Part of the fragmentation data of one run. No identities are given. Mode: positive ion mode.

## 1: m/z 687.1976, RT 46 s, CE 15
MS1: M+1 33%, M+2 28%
343.015 999
147.066 766
341.018 695
357.069 643
281.051 507
431.081 441
432.080 440
429.085 425
221.087 363
342.014 344
266.998 281
207.036 250
430.082 248
355.073 241
687.191 236
433.084 232
268.994 226
221.082 221
326.981 210
209.024 206
345.008 199
112.895 193
149.045 193
267.996 191
342.309 183
430.098 182
222.084 180
344.011 180

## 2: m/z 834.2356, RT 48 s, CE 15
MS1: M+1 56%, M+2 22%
355.072 999
281.050 934
356.069 919
355.064 858
221.083 680
282.052 542
222.085 533
357.064 511
342.017 358
283.053 351
147.065 329
341.016 320
267.000 299
785.055 287
207.032 273
358.067 249
326.965 215
343.010 213
267.998 202
834.231 187
415.034 164
259.751 138
241.895 128
148.065 124
834.245 124
416.034 121
401.983 118
208.028 115

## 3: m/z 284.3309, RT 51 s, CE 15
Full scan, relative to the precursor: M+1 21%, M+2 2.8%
284.331 999
162.969 96
173.105 94
254.975 73
167.084 68
188.114 63
132.078 56
178.967 53
252.166 52
251.974 46
252.172 43
201.077 42
159.103 39
192.976 36
223.941 36
142.141 35
165.068 34
148.994 33
230.168 32
274.327 32
187.101 31
186.096 29
243.927 28
179.081 27
184.171 27
199.138 27
266.996 27
268.006 27

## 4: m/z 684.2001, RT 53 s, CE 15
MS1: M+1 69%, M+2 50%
341.017 999
342.016 384
221.084 378
267.000 357
355.070 301
429.088 292
207.033 272
430.087 258
281.050 239
147.065 197
431.084 164
356.071 157
429.080 146
343.011 131
400.979 89
684.197 84
324.986 82
343.018 71
402.981 64
283.048 62
222.085 61
357.065 60
267.995 54
326.965 53
223.064 51
223.081 49
268.996 48
282.051 45

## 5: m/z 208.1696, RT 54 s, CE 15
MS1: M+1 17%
208.169 999
192.137 915
193.144 644
178.124 315
177.113 153
176.109 140
194.150 118
162.091 107
179.129 90
176.105 82
149.082 75
163.099 67
178.117 53
148.075 47
109.066 43
163.091 42
200.134 42
122.062 36
151.101 34
155.126 32
165.115 31
162.096 31
193.168 28
179.123 27
110.098 24
139.112 21
166.165 20
153.137 19

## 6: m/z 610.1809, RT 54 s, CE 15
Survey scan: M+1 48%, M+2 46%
355.069 999
221.084 498
266.996 492
267.001 476
281.051 461
357.064 226
147.067 214
356.068 183
400.982 163
267.998 155
349.302 154
415.031 133
268.996 132
222.084 117
282.054 109
207.031 105
282.047 94
326.964 93
283.048 88
356.075 79
265.019 70
401.978 67
148.064 65
149.046 63
112.896 53
400.988 53
358.064 52
401.989 51

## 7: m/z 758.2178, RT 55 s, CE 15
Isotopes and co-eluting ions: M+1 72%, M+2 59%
281.050 999
341.017 489
221.084 261
282.051 247
355.069 218
147.067 212
326.967 189
207.033 182
342.018 170
415.033 169
503.106 161
283.047 121
429.087 115
758.212 90
324.988 88
267.004 74
343.011 71
327.970 66
222.084 63
504.112 49
505.098 46
149.045 46
417.035 44
356.065 43
416.039 40
343.019 39
299.063 38
356.072 37

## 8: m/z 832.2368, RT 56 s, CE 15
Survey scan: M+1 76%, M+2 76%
355.069 999
281.050 772
221.086 490
356.070 379
341.017 323
266.998 290
357.067 196
282.051 174
832.227 155
415.032 131
207.033 129
400.985 112
283.047 105
832.249 103
147.067 97
222.086 89
356.062 87
223.078 86
221.079 80
429.090 79
267.997 76
326.972 71
326.961 63
342.015 61
357.075 54
503.103 53
149.044 50
342.023 48

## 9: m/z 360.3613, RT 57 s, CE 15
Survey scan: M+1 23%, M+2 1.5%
360.361 999
268.298 662
269.305 252
268.308 115
119.086 92
153.026 57
327.962 49
114.090 47
300.221 45
347.303 39
270.305 36
325.361 35
189.777 32
241.219 31
314.192 31
328.956 31
284.290 30
324.365 28
295.978 25
289.885 24
194.095 23
268.838 23
279.128 23
157.925 23
298.197 23
117.068 22
231.067 22
247.141 22

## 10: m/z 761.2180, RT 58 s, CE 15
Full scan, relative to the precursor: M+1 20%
281.050 999
343.013 532
283.045 502
147.064 430
341.013 387
223.082 310
282.054 276
282.046 260
357.066 226
326.967 224
431.077 224
761.216 182
505.102 181
328.961 174
267.001 173
285.050 163
430.094 156
356.061 142
147.069 132
221.084 128
149.049 127
417.027 117
415.031 114
657.689 111
266.017 109
283.057 108
209.027 104
344.016 103

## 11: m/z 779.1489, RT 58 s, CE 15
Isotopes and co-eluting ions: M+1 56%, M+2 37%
779.153 999
665.682 237
494.420 214
514.413 191
686.443 191
287.776 187
311.084 187
375.680 187
285.240 182
728.361 159
537.491 155
765.296 141
770.009 141
302.750 137
737.975 137
748.732 132
462.740 127
530.148 127
523.477 123
162.899 118
274.217 118
300.136 118
613.135 118
131.083 118
336.004 114
340.292 114
674.568 114
660.814 109

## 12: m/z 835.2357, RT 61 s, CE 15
356.066 999
357.068 975
221.084 765
355.073 579
147.066 566
283.048 549
356.072 538
355.065 505
343.017 473
835.233 389
222.084 382
267.000 288
207.033 240
268.996 238
281.052 225
282.047 223
222.090 200
148.068 195
400.980 184
417.039 182
430.091 182
209.030 181
358.067 161
268.001 151
285.050 147
402.979 143
149.046 140
269.004 138

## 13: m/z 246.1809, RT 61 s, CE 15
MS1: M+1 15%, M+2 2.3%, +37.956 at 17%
158.070 999
190.998 170
208.032 117
158.120 90
157.012 72
100.077 64
190.092 56
171.118 53
219.167 48
186.132 47
174.105 46
221.065 40
223.044 33
207.034 31
170.058 30
108.082 30
149.093 29
194.128 29
109.073 27
225.044 26
144.840 25
201.141 25
145.045 24
174.065 24
134.095 23
173.103 23
207.235 23
210.989 23

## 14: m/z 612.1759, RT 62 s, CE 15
357.068 999
130.846 970
267.999 758
268.997 562
355.070 543
281.050 537
356.065 459
356.075 446
266.994 430
283.046 412
267.002 311
282.052 281
221.082 258
222.086 247
221.088 232
402.980 208
147.065 195
400.976 192
295.201 182
285.048 180
358.064 178
401.984 167
355.060 165
389.163 155
223.081 145
417.031 144
112.895 143
612.177 134

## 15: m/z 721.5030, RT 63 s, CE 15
721.502 999
373.854 930
114.894 608
185.136 509
284.978 484
264.760 447
400.986 447
112.895 422
164.047 397
716.354 397
257.770 372
482.072 372
239.887 360
176.874 347
371.388 347
320.036 335
414.720 335
716.487 335
135.119 322
308.986 322
348.020 322
350.763 322
338.786 310
468.362 310
592.269 310
672.945 310
130.078 298
170.195 298

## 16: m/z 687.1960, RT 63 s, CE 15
343.012 999
147.064 649
341.011 530
221.083 410
207.032 356
281.052 341
268.994 309
223.085 289
344.015 283
283.048 267
208.032 238
430.086 232
222.084 230
112.894 221
357.067 213
431.085 208
687.195 203
266.999 173
282.055 165
209.024 163
343.022 151
342.018 150
356.066 149
355.072 149
151.044 147
326.976 146
429.093 143
267.998 130

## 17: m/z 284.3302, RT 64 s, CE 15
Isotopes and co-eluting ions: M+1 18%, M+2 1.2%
284.331 999
179.136 131
182.781 71
100.073 62
232.801 57
102.059 55
199.118 52
238.883 51
178.964 49
211.169 49
277.933 48
145.125 46
186.091 45
254.770 45
105.984 45
163.073 43
112.880 42
129.057 42
207.965 42
250.984 42
162.039 40
170.098 40
198.128 40
167.951 39
241.168 39
201.030 37
109.901 36
116.065 35

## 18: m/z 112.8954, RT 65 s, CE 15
112.063 999

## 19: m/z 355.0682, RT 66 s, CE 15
266.999 999
112.895 304
222.933 263
206.998 259
252.965 245
296.910 245
250.961 241
268.000 216
148.189 203
267.005 191
320.238 176
298.216 171
312.297 166
251.973 164
114.059 157
268.006 156
148.112 152
184.114 152
248.996 152
270.977 152
325.991 152
131.088 148
160.089 139
320.927 134
157.090 125
119.066 120
251.968 118
296.192 115

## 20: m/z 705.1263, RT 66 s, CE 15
705.134 999
253.799 462
112.895 395
688.644 180
311.741 174
611.491 160
261.989 153
369.710 142
647.694 142
525.075 139
496.367 125
545.220 125
653.962 125
316.928 122
462.789 122
532.376 115
281.223 111
670.895 108
482.994 104
531.022 104
407.082 101
168.140 97
425.179 94
320.333 90
360.678 90
647.361 90
140.108 87
154.119 87

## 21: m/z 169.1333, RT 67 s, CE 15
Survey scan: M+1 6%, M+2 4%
143.056 999
151.120 856
110.096 714
151.109 714
139.053 619
157.094 593
112.063 570
154.062 452

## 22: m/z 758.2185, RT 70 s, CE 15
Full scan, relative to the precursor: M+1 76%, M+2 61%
281.050 999
341.019 390
221.085 310
282.050 205
207.033 187
147.066 164
415.033 154
342.017 152
503.104 148
355.070 137
283.048 115
758.224 103
429.088 101
266.999 95
326.962 91
504.105 84
149.046 71
326.970 64
222.085 64
299.063 58
416.033 54
343.009 50
430.083 49
324.989 43
327.965 40
505.109 38
417.033 36
356.071 35

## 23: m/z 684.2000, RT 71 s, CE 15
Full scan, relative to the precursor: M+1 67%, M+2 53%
341.017 999
429.086 490
221.084 390
281.050 337
355.066 315
207.031 275
342.019 244
267.000 219
324.985 212
222.084 200
343.016 188
430.085 174
147.067 140
207.035 126
400.981 118
431.082 112
356.072 109
208.033 103
684.196 97
149.044 92
267.997 89
356.066 72
359.029 71
147.062 69
225.043 65
342.010 50
282.046 43
401.986 42

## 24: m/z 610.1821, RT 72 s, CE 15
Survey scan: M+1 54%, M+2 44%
355.069 999
267.000 629
221.084 545
281.050 382
147.066 330
356.069 239
267.997 173
357.061 158
400.985 158
265.019 130
222.086 126
357.071 117
268.994 108
326.961 100
326.967 92
401.985 82
149.044 76
282.055 74
207.031 73
402.983 69
283.046 69
250.968 68
484.863 66
415.031 57
415.040 54
497.275 53
356.077 51
417.031 51

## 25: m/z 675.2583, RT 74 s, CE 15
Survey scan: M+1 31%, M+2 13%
675.259 999
581.239 27
637.299 19
525.176 12
337.026 11

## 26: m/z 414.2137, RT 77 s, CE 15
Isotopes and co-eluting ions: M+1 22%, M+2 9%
414.214 999
326.966 7

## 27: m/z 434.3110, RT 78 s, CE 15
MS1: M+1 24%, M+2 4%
376.261 999
122.954 416
363.083 150
275.177 145
434.311 143
377.258 126
302.191 121
324.229 97
377.269 97
302.182 95
209.126 89
338.235 87
387.096 77
293.188 70
386.945 66
294.865 61
209.135 61
208.143 58
292.202 57
145.061 55
192.148 54
390.275 51
384.946 47
379.190 45
125.071 44
293.210 44
237.218 40
170.101 37

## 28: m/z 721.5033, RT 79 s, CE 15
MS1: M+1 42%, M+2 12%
721.509 999
340.316 310
595.312 215
284.145 211
364.737 190
447.250 177
252.928 168
412.094 159
504.354 159
133.100 155
416.172 151
302.912 138
677.465 134
247.208 130
208.240 129
378.406 129
561.455 129
575.390 129
650.324 129
114.896 128
306.305 125
340.080 125
358.705 125
367.123 125
448.759 125
484.406 125
526.335 125
563.907 125

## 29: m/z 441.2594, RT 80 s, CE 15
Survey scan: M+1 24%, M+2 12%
120.057 999
105.071 774
332.333 760
186.059 647
283.261 591
257.136 577
341.017 521
182.093 520
311.077 506
328.082 506
221.087 478
426.458 478
441.257 478
138.129 422
121.101 421
266.996 394
297.278 394
324.207 394
394.145 394
383.136 380
109.066 366
175.042 366
342.232 366
149.045 352
327.960 352
219.082 338
312.950 338
384.149 324

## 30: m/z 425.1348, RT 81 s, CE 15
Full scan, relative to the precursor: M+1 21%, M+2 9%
425.134 999
113.061 36
147.062 31
383.263 28
341.028 26
341.015 23
336.760 23
384.954 23
384.944 22
384.258 22
147.065 22
157.105 22
182.129 21
324.326 20
387.854 20
335.808 18
352.224 18
354.926 18
386.669 17
149.044 17
102.869 16
158.910 16
305.953 16
340.854 16
181.148 16
315.227 16
399.935 15
407.893 15

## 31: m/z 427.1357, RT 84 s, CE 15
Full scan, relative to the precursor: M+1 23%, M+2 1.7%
311.291 999
341.014 795
147.064 685
311.298 613
207.031 428
324.319 290
310.280 287
149.044 277
265.081 271
240.264 231
147.069 223
309.274 206
326.960 201
226.046 196
324.329 196
105.033 181
340.214 171
126.129 166
353.094 166
324.983 156
326.976 156
378.262 156
427.140 156
402.368 151
330.836 151
191.104 146
202.123 146
212.043 146

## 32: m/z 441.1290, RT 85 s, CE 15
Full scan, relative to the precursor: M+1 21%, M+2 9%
187.223 999
389.912 999
422.323 999
324.713 983
182.795 904
400.994 866
384.958 856
102.086 714
312.211 714
409.240 697
437.694 682
223.106 666
357.304 666
306.153 618
302.160 603
338.855 587
400.972 587
199.211 571
204.215 571
207.922 571
104.105 555
177.127 555
273.196 555
441.127 544
126.044 539
279.749 539
400.985 528
252.872 523

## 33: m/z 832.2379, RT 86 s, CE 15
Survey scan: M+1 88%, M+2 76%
355.069 999
281.051 639
221.083 467
356.069 316
266.997 254
341.017 227
326.965 172
282.050 169
147.066 142
357.064 136
222.087 114
207.033 106
343.017 92
832.231 85
149.044 74
415.041 65
358.073 54
400.980 53
415.028 52
431.095 52
283.052 51
429.089 50
268.998 48
223.080 43
268.004 42
503.108 42
430.086 42
417.042 38

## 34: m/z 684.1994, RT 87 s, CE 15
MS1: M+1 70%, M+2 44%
341.017 999
429.087 515
221.084 506
207.032 395
266.999 355
342.018 336
430.088 330
355.069 315
281.052 312
147.066 202
343.017 143
684.193 128
356.070 127
324.989 113
267.999 102
431.085 97
222.086 91
343.011 87
149.044 79
268.998 78
325.984 68
357.063 66
431.074 65
229.118 63
400.986 62
401.984 61
432.085 58
324.981 57

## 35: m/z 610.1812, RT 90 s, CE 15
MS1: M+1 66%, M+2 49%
281.049 999
266.998 962
355.072 876
221.083 789
355.064 709
356.065 429
356.072 293
400.980 273
267.998 265
283.049 213
147.066 213
357.071 205
357.060 203
326.966 200
282.052 151
222.087 137
250.967 135
384.952 135
401.981 135
415.037 118
282.046 103
269.003 93
112.895 82
561.025 75
327.960 68
593.351 67
223.082 66
458.369 66

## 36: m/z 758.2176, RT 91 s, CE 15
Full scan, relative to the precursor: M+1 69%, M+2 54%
281.050 999
341.016 463
221.085 330
282.051 270
207.031 224
147.065 216
355.067 166
415.035 156
342.017 138
326.962 128
266.997 121
429.083 102
503.103 86
299.063 84
429.091 83
416.034 80
324.985 72
343.018 66
267.005 62
505.103 61
430.087 59
283.046 58
758.227 49
758.210 47
148.065 46
431.087 46
283.053 45
222.087 44

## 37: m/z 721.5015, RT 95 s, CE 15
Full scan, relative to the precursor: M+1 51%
112.896 999
721.506 776
554.630 753
114.894 738
531.716 722
634.333 707
652.444 692
554.854 599
213.166 569
279.172 569
697.607 523
255.230 492
343.069 492
425.488 492
612.215 492
635.393 492
415.236 477
599.905 477
666.875 477
382.186 446
383.696 446
417.372 446
424.656 446
441.803 446
467.358 446
695.549 446
704.662 446
133.084 431

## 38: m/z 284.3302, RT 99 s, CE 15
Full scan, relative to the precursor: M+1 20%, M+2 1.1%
284.331 999
240.233 9
240.226 7

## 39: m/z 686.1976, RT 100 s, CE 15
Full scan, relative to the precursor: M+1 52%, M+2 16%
341.016 999
343.014 877
342.021 663
221.085 475
430.091 408
431.091 405
431.079 393
355.069 324
207.031 322
429.085 320
344.016 292
266.997 291
686.200 283
268.000 270
357.061 254
207.036 243
281.048 237
147.066 233
356.072 227
342.010 218
282.052 211
223.079 185
402.982 173
149.045 170
357.067 160
222.084 155
430.081 148
268.993 136

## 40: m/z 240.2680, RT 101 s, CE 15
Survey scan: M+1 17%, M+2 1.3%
240.270 999
164.069 894
184.077 715
227.091 715
127.082 608
182.094 608
134.992 536
199.132 519
195.104 500
215.146 447
194.146 429
171.105 411
134.087 393
179.084 393
107.049 375
118.064 375
209.012 375
139.955 358
151.096 358
180.958 358
207.047 358
229.140 358
105.058 322
199.100 322
214.104 322
116.931 318
182.067 304
202.994 286

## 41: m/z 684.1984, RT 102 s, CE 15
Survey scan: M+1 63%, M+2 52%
341.016 999
429.087 380
207.032 361
355.068 267
147.065 232
267.000 219
281.050 192
342.020 191
221.082 176
356.072 156
430.088 149
343.014 148
400.981 140
221.087 139
431.084 96
342.010 81
324.987 66
684.192 55
447.395 54
223.081 47
149.045 44
282.053 42
401.985 41
684.207 41
490.059 40
268.000 40
268.992 39
360.027 39

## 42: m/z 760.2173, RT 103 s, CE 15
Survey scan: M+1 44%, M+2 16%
281.049 999
341.016 504
282.049 488
221.084 274
147.066 250
283.049 192
207.032 176
760.209 171
326.963 166
327.959 156
342.021 147
343.011 140
267.000 133
505.100 131
417.032 129
415.036 128
344.020 124
503.106 114
355.066 113
265.019 105
328.962 101
430.088 94
343.018 90
504.101 88
148.068 81
357.067 80
429.092 76
284.046 74

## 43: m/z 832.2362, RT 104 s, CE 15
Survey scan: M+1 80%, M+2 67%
281.051 999
355.068 865
221.083 394
356.071 285
266.999 278
207.031 251
341.019 220
282.053 203
400.983 178
341.012 165
832.239 163
184.075 161
357.066 145
222.084 132
147.064 126
342.017 108
326.968 98
283.052 77
429.087 68
324.984 62
221.091 57
415.029 57
357.073 56
430.085 54
184.070 53
326.958 49
149.045 49
417.033 48

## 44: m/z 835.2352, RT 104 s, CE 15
355.069 999
356.072 681
221.086 511
341.018 488
184.075 477
357.065 459
281.052 402
282.051 393
281.046 345
268.996 288
268.002 268
266.996 265
835.228 242
342.013 232
431.084 230
357.078 205
176.873 201
147.065 199
207.032 199
358.066 193
343.009 191
328.963 187
149.041 182
209.031 177
283.046 173
549.489 165
326.963 160
358.076 143

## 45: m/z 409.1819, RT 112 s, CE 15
409.188 999
396.408 946
263.208 835
288.150 631
367.104 612
175.085 592
132.018 575
126.127 552
273.211 538
283.115 538
157.083 519
168.205 519
304.099 519
351.274 519
149.130 482
232.165 482
324.325 464
317.303 445
140.144 427
181.034 427
268.256 427
137.062 408
170.104 408
367.387 408
144.064 389
150.093 389
201.160 389
229.197 389

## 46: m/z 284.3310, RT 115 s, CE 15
284.330 999
184.173 96
236.105 86
223.931 80
127.112 78
178.967 72
245.136 68
184.167 66
109.073 64
192.173 64
196.170 64
218.997 64
222.977 60
203.006 58
212.096 57
161.070 56
185.179 54
187.072 50
186.859 48
135.000 46
266.999 46
199.098 44
266.966 44
138.955 42
270.154 40
197.108 36
226.953 36
188.136 34

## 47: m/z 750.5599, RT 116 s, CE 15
750.565 999
236.071 61
572.492 40
357.266 37
621.142 35
705.337 34
684.566 32
540.774 31
675.481 30
513.008 29
355.403 26
695.410 26
165.927 25
283.178 25
180.083 23
203.143 23
664.445 23
332.291 22
283.840 21
744.898 20
160.900 20
311.888 20
682.321 20
496.386 20
109.105 20
202.070 19
703.132 19
187.073 18

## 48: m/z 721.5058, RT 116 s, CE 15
580.413 999
705.355 711
330.310 692
281.052 576
372.804 576
385.325 576
498.989 576
146.098 538
322.718 538
416.257 538
563.210 538
665.452 538
441.294 519
510.354 519
631.466 500
705.492 500
216.111 480
373.254 480
481.396 480
348.819 461
499.119 461
512.395 461
714.507 461
349.113 442
368.100 442
619.408 442
698.456 442
427.307 423

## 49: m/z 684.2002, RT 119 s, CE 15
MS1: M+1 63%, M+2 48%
341.017 999
429.086 523
355.067 435
221.084 373
473.350 338
207.031 282
281.051 276
343.012 239
342.015 218
430.091 183
400.981 178
147.065 170
266.995 158
430.078 144
356.070 119
267.002 115
431.084 112
324.982 95
207.036 90
684.192 89
267.997 87
401.983 84
208.033 76
268.002 73
222.084 70
359.028 66
281.043 65
489.047 59

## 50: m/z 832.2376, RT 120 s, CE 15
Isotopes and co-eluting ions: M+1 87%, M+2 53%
355.069 999
281.049 761
356.072 328
221.082 313
342.390 312
341.016 311
282.053 262
266.997 261
221.087 215
207.032 158
357.066 140
147.065 131
832.231 112
326.966 112
283.050 109
429.087 104
415.031 95
149.045 67
267.997 66
208.031 66
342.015 65
269.002 62
222.086 60
225.042 52
400.987 51
430.086 46
699.260 38
504.097 38

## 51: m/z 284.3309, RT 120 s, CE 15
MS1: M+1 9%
284.331 999
240.237 102
148.086 75
223.147 74
174.131 69
268.261 57
143.086 55
220.979 49
231.117 49
100.079 46
100.075 43
264.853 40
268.299 39
262.309 37
152.117 35
229.127 35
128.063 34
190.144 34
228.114 34
191.019 32
228.232 32
268.995 32
129.075 30
241.099 29
178.965 27
201.126 27
195.082 27
193.978 25

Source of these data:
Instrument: Waters SYNAPT G2-S
